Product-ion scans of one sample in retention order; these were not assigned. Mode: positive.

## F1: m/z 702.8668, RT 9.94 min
678.1090 49
649.1091 34
362.9280 127
294.9412 45
265.9609 33
264.2690 53
227.9576 35
226.9515 999
184.0727 154
158.9637 213
90.9759 109

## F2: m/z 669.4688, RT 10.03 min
669.4668 999
649.4313 20
420.8242 20
311.2956 156
284.2710 40
283.2644 177
265.9621 33
264.2669 25
226.9518 295
158.9649 98
129.9890 30
128.9528 21
90.9773 58

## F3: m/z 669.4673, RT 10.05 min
669.4678 999
667.9462 9
649.4362 9
362.9311 11
352.8376 16
312.2992 14
311.2956 83
284.2679 15
283.2631 55
226.9524 104
158.9640 34
90.9762 19

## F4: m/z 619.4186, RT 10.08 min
619.4177 590
558.0168 372
541.0179 83
540.0070 999
494.0076 62
478.9881 60
477.9906 357
475.9893 171
457.9826 53
455.9907 217
415.9699 117
413.9751 118
393.9704 201
351.9618 103
333.9547 60
331.9533 105
158.9684 62
90.9783 54

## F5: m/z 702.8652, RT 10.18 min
699.7656 25
699.4775 34
683.4728 26
683.1279 47
682.7925 55
669.9702 110
669.4702 94
430.9206 34
362.9277 138
294.9369 49
265.9609 53
226.9521 999
184.0763 30
158.9645 226
90.9765 62

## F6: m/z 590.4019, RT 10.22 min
590.4034 999
588.5537 119
587.5502 257
587.4459 34
320.8648 73
252.8752 99
226.9519 75
216.9237 38
184.8904 52
158.9639 88
90.9755 59

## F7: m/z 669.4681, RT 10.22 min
669.4672 999
352.8319 52
312.2983 47
311.2947 316
284.2632 61
283.2643 286
265.9629 158
226.9514 622
197.9775 86
158.9636 269
129.9868 46
90.9769 133

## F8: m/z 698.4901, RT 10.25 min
698.4888 999
430.9182 27
362.9280 54
311.2992 21
294.9432 31
226.9510 388
158.9628 142
90.9753 35

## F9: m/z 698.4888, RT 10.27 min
698.4892 999
430.9131 15
362.9236 32
252.8872 10
226.9516 234
173.1559 11
158.9641 48
90.9768 29

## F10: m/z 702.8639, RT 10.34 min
700.9998 49
700.5016 131
699.9926 384
699.4922 999
698.9894 253
698.9009 29
430.9158 47
362.9262 205
294.9373 69
265.9620 68
226.9523 983
158.9653 259
129.9886 36
90.9776 91

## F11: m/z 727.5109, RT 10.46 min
727.5100 999
702.7952 41
702.4816 39
702.1358 36
673.1223 35
458.8409 35
320.8651 54
265.9633 67
252.8775 52
226.9531 223
218.9195 64
216.9220 78
158.9647 70
90.9770 62

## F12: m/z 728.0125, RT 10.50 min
728.0112 999
726.4957 32
649.5539 18
648.5530 47
320.8672 28
252.8774 24
226.9532 75
218.9210 28
216.9205 42
173.1546 19
158.9628 22

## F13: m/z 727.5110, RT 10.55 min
727.5092 999
725.5162 8
648.5513 13
362.9306 10
320.8617 15
265.9656 14
252.8779 10
226.9522 32
218.9186 9
216.9226 23
184.0754 8
173.1502 8
158.9645 19
90.9746 11

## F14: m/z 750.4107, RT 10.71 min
713.3858 43
712.3832 188
711.3824 593
711.2971 22
710.3876 504
709.3817 999
226.9507 47
158.9676 26

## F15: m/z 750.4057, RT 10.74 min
713.3804 35
712.3837 180
711.3813 535
710.3845 455
709.3822 999
226.9512 33

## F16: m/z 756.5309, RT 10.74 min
756.5317 999
753.4088 20
714.3840 22
713.3865 175
712.3833 788
711.3804 158
420.8862 18
352.9045 27
265.9642 19
226.9514 131
216.9253 54
184.0744 219
158.9665 69
90.9756 17

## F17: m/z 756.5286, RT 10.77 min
756.5316 999
714.3846 32
713.3868 239
713.3008 17
712.3818 764
711.3842 126
711.2946 16
696.3387 17
420.8833 16
352.8996 35
265.9650 30
226.9523 152
216.9236 35
184.0725 102
173.1544 20
158.9647 47

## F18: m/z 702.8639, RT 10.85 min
677.8065 27
677.4495 25
430.9180 48
362.9279 119
294.9425 61
265.9653 56
227.9579 53
226.9523 999
158.9642 271
129.9869 23
90.9768 63

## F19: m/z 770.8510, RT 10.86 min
430.9122 112
368.3481 23
363.9212 22
362.9270 244
340.3211 33
311.2947 52
294.9381 55
283.2634 78
265.9628 100
227.9561 40
226.9528 999
184.0713 28
158.9645 249
129.9870 31
90.9766 90

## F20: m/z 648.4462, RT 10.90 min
648.4440 999
304.9743 40
265.9619 85
243.9429 92
242.9286 87
226.9520 385
158.9634 165
147.1166 47
129.9880 152
90.9755 53

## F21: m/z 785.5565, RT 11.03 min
785.5507 999
782.5625 40
764.5333 32
599.4970 42
466.8633 25
379.9124 41
362.9288 23
311.9281 29
265.9641 27
243.9432 53
242.9290 34
226.9520 357
184.0731 114
158.9657 74
146.9814 36
90.9767 66

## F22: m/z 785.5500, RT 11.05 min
785.5498 999
783.5435 29
782.5549 50
765.1928 34
764.5359 31
447.9013 34
430.9090 31
362.9216 40
311.9266 42
265.9669 28
243.9416 103
242.9237 34
226.9518 484
184.0750 81
158.9639 136
146.9820 52
90.9730 34

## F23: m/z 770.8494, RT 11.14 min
430.9120 109
362.9272 247
294.9408 53
265.9635 132
227.9573 44
226.9525 999
158.9650 128
90.9770 54

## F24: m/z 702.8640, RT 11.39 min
430.9160 68
362.9265 125
294.9414 58
265.9629 46
227.9575 27
226.9522 999
158.9644 249
129.9884 37
90.9767 86

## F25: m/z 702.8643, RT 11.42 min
430.9140 57
362.9281 117
294.9397 67
265.9652 42
227.9549 34
226.9523 999
158.9641 234
129.9881 25
90.9765 80

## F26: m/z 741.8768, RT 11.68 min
687.1442 48
469.9197 66
430.9087 63
401.9362 178
362.9289 60
304.9725 50
294.9389 110
266.9670 126
265.9626 977
226.9521 999
200.9500 67
197.9752 83
158.9645 378
148.0004 51
129.9892 233
90.9768 147

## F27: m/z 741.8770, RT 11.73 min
721.1761 42
469.9219 76
430.9172 41
401.9371 111
362.9240 81
333.9473 43
266.9662 47
265.9633 999
227.9589 40
226.9507 787
200.9501 36
197.9732 57
158.9650 229
129.9881 175
90.9747 66

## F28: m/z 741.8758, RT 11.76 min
721.1603 50
469.9188 56
430.9150 57
401.9408 125
362.9250 85
333.9553 51
266.9655 65
265.9623 999
226.9511 874
200.9505 36
197.9732 142
158.9639 231
129.9878 199
90.9748 78

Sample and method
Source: Mus musculus
MS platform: impact
Preparation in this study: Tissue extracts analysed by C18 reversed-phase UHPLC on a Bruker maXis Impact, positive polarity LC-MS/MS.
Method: C18 RP-UHPLC positive maXis Impact
Treatment: Candida colonization
Material: vagina
Repository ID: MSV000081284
